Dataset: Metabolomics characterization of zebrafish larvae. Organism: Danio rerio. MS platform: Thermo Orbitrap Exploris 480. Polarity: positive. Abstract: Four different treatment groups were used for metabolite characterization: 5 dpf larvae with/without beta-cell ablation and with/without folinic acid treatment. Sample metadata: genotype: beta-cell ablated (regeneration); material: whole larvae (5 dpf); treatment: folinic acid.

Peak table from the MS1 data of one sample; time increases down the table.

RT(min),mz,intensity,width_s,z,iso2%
3.23,240.152,3.3e5,29,-,-
3.23,397.329,2.1e5,17,-,-
3.23,247.094,1.0e5,41,-,-
3.24,283.175,6.1e5,33,-,-
3.24,393.377,4.6e5,16,-,-
3.24,732.482,1.9e5,16,-,-
3.24,406.389,1.3e5,38,-,-
3.24,871.568,1.2e5,16,-,-
3.24,469.400,1.0e5,23,-,-
3.24,776.545,9.4e4,16,-,-
3.24,680.482,9.1e4,31,-,-
3.24,620.429,8.8e4,21,-,-
3.25,840.570,1.9e5,39,-,-
3.25,873.584,1.3e5,14,-,-
3.25,349.183,8.2e4,25,-,-
3.26,85.076,5.3e5,4,-,-
3.26,261.131,2.9e5,24,-,-
3.26,124.087,2.5e5,3,-,-
3.26,284.207,1.6e5,23,-,-
3.26,817.650,9.3e4,84,-,-
3.28,443.384,3.3e5,21,1,-
3.28,446.376,1.2e5,12,-,-
3.28,622.444,8.4e4,12,-,-
3.29,864.575,4.9e5,24,1,-
3.29,454.389,3.7e5,14,-,-
3.29,414.358,2.8e5,19,-,-
3.29,872.580,2.7e5,16,-,-
3.29,458.807,1.6e5,13,-,-
3.29,305.157,1.3e5,24,-,-
3.29,364.100,1.0e5,20,-,-
3.29,233.079,1.0e5,18,-,-
3.29,831.560,9.5e4,15,-,-
3.29,284.179,8.6e4,32,-,-
3.32,240.181,3.8e5,20,1,-
3.33,830.557,1.8e5,16,-,-
3.34,217.105,7.1e5,26,-,-
3.35,538.468,1.3e5,18,-,-
3.35,455.393,1.1e5,16,-,-
3.35,270.191,1.1e5,23,-,-
3.36,226.165,2.2e5,20,-,-
3.36,582.494,9.6e4,18,1,-
3.38,108.056,5.5e5,42,1,-
3.38,494.442,2.6e5,17,-,-
3.38,112.051,1.6e5,48,-,-
3.38,129.066,1.1e5,20,-,-
3.38,841.578,9.3e4,21,-,-
3.38,736.490,8.3e4,16,-,-
3.40,898.596,5.6e5,15,1,-
3.40,471.416,1.8e5,12,-,-
3.40,762.491,1.4e5,12,1,-
3.40,203.139,1.3e5,20,-,-
3.40,459.309,1.2e5,8,-,-
3.40,442.389,1.2e5,10,-,-
3.41,746.498,1.7e5,12,-,-
3.41,213.153,9.9e4,23,-,-
3.42,148.039,1.7e5,45,-,-
3.42,856.547,1.7e5,11,1,-
3.42,746.570,1.5e5,38,-,-
3.42,791.627,1.1e5,37,-,-
3.42,455.371,1.1e5,20,-,-
3.42,866.579,8.5e4,29,-,-
3.43,794.595,1.4e5,20,1,-
3.44,433.389,5.8e5,18,1,-
3.44,216.087,3.4e5,22,-,-
3.44,451.419,3.3e5,18,1,-
3.44,800.522,1.9e5,16,1,-
3.44,605.551,1.9e5,25,-,-
3.44,664.456,1.8e5,20,1,-
3.44,318.181,1.5e5,22,-,-
3.44,133.086,1.4e5,24,-,-
3.44,247.166,1.2e5,23,-,-
3.44,666.369,1.0e5,18,-,-
3.44,182.139,8.3e4,14,-,-
3.44,495.445,8.1e4,15,-,-
3.45,790.560,7.3e5,24,1,14
3.45,814.633,4.2e5,83,-,-
3.45,621.311,3.8e5,16,1,-
3.45,776.507,2.5e5,10,1,-
3.45,569.315,1.9e5,20,2,-
3.45,177.112,1.4e5,25,-,-
3.45,87.625,1.3e5,35,-,-
3.45,149.023,8.7e4,24,-,-
3.46,464.386,2.1e5,11,1,-
3.46,222.062,7.9e4,27,-,-
3.48,173.078,4.8e5,17,-,-
3.48,89.060,3.2e5,19,-,-
3.48,196.154,1.1e5,14,-,-
3.49,638.337,4.6e5,18,1,10
3.49,596.371,1.6e5,13,1,-
3.49,706.507,1.2e5,40,-,-
3.49,666.470,8.8e4,14,-,-
3.50,456.405,7.9e5,13,1,-
3.50,346.331,1.6e5,36,-,-
3.51,598.387,1.5e5,13,1,-
3.51,227.175,1.5e5,32,-,-
3.52,882.609,1.1e5,28,-,-
3.52,372.311,8.3e4,14,-,-
3.52,482.420,7.9e4,12,-,-
3.55,121.076,8.9e4,18,-,-
3.57,244.081,2.7e5,17,-,-
3.57,449.802,2.5e5,12,2,-
3.57,391.284,1.9e5,18,-,-
3.57,143.081,8.5e4,20,-,-
3.58,480.345,6.9e5,10,1,-
3.58,590.322,3.1e5,16,1,-
3.58,852.602,1.4e5,22,-,-
3.58,185.038,1.2e5,24,-,-
3.58,850.595,1.1e5,16,1,-
3.58,267.157,8.3e4,16,-,-
3.59,544.339,6.8e5,21,-,-
3.59,184.073,2.8e5,22,-,-
3.59,572.371,2.8e5,18,1,-
3.59,297.081,1.4e5,84,-,-
3.60,190.097,6.6e5,32,-,-
3.60,79.021,4.1e5,18,-,-
3.60,675.676,3.9e5,12,1,11
3.60,590.382,2.1e5,10,-,-
3.60,183.149,1.5e5,26,-,-
3.60,146.064,1.1e5,44,-,-
3.60,313.075,1.0e5,22,-,-
3.60,383.400,9.0e4,5,-,-
3.60,747.573,8.0e4,33,-,-
3.61,434.807,1.0e5,11,2,-
3.61,236.092,9.7e4,29,-,-
3.64,784.491,2.7e5,16,1,-
3.66,545.343,2.2e5,19,-,-
3.66,522.407,1.5e5,9,-,-
3.66,340.348,1.2e5,12,-,-
3.66,547.359,1.2e5,22,-,-
3.66,464.314,1.2e5,10,-,-
3.66,91.838,1.1e5,9,-,-
3.66,522.396,1.0e5,8,-,-
3.66,556.340,9.5e4,25,-,-
3.66,591.386,9.1e4,11,-,-
3.66,178.086,8.7e4,25,-,-
3.68,94.729,1.4e5,9,-,-
3.69,528.308,2.0e5,18,-,-
3.70,536.371,4.5e5,9,1,-
3.70,546.355,4.1e5,17,-,-
3.70,466.330,4.0e5,9,1,-
3.70,188.103,2.6e5,23,-,-
3.70,798.565,2.2e5,14,1,-
3.70,824.578,1.8e5,14,1,-
3.70,421.799,1.8e5,9,2,-
3.70,452.314,1.6e5,9,-,-
3.70,814.688,1.4e5,47,-,-
3.70,412.793,1.1e5,21,-,-
3.70,534.356,1.0e5,11,-,-
3.70,186.058,9.9e4,34,-,-
3.71,408.791,1.9e5,6,-,-
3.74,124.087,3.7e5,11,-,-
3.74,101.071,1.3e5,23,-,-
3.75,94.729,2.7e5,4,-,-
3.75,756.518,1.7e5,13,-,-
3.75,399.786,9.9e4,11,-,-
3.75,552.484,9.4e4,16,-,-
3.75,345.336,8.8e4,21,-,-
3.75,504.348,8.3e4,6,-,-
3.75,444.369,8.2e4,12,-,-
3.76,802.538,6.8e5,33,-,-
3.76,221.086,1.1e5,28,-,-
3.76,409.293,9.2e4,5,-,-
3.76,876.551,7.9e4,35,-,-
3.77,94.841,1.5e5,7,-,-
3.77,785.557,1.1e5,12,-,-
3.77,492.418,9.8e4,11,-,-
3.77,788.667,9.5e4,47,-,-
3.77,602.348,8.6e4,8,-,-
3.80,478.329,1.9e5,8,-,-
3.80,87.625,8.0e4,6,-,-
3.81,506.324,2.4e5,11,-,-
3.81,574.317,1.9e5,9,1,-
3.81,124.083,8.1e4,9,-,-
3.83,508.376,2.6e5,9,1,-
3.83,548.334,2.3e5,8,1,-
3.83,740.522,1.7e5,9,1,-
3.83,181.038,8.0e4,5,-,-
3.84,803.542,3.7e5,31,-,-
3.84,508.457,2.8e5,28,1,24
3.84,484.436,2.5e5,14,1,-
3.84,707.076,1.8e5,14,-,-
3.84,230.248,1.4e5,18,-,-
3.84,336.053,8.4e4,9,-,-
3.85,717.061,8.0e5,15,1,43
3.85,709.073,7.2e5,16,1,-
3.85,179.041,1.6e5,8,-,-
3.85,177.043,1.5e5,16,-,-
3.85,340.047,1.4e5,10,-,-
3.85,708.496,1.3e5,6,-,-
3.85,502.292,1.1e5,20,-,-
3.85,388.227,9.1e4,6,-,-
3.85,285.047,8.0e4,16,-,-
3.86,338.050,1.6e5,12,-,-
3.86,874.074,1.3e5,5,-,-
3.87,82.053,5.2e5,9,-,-
3.87,500.277,2.6e5,21,1,-
3.87,510.390,2.5e5,8,-,-
3.87,721.055,1.3e5,15,-,-
3.87,481.348,9.1e4,12,-,-
3.90,225.095,1.1e5,6,-,-
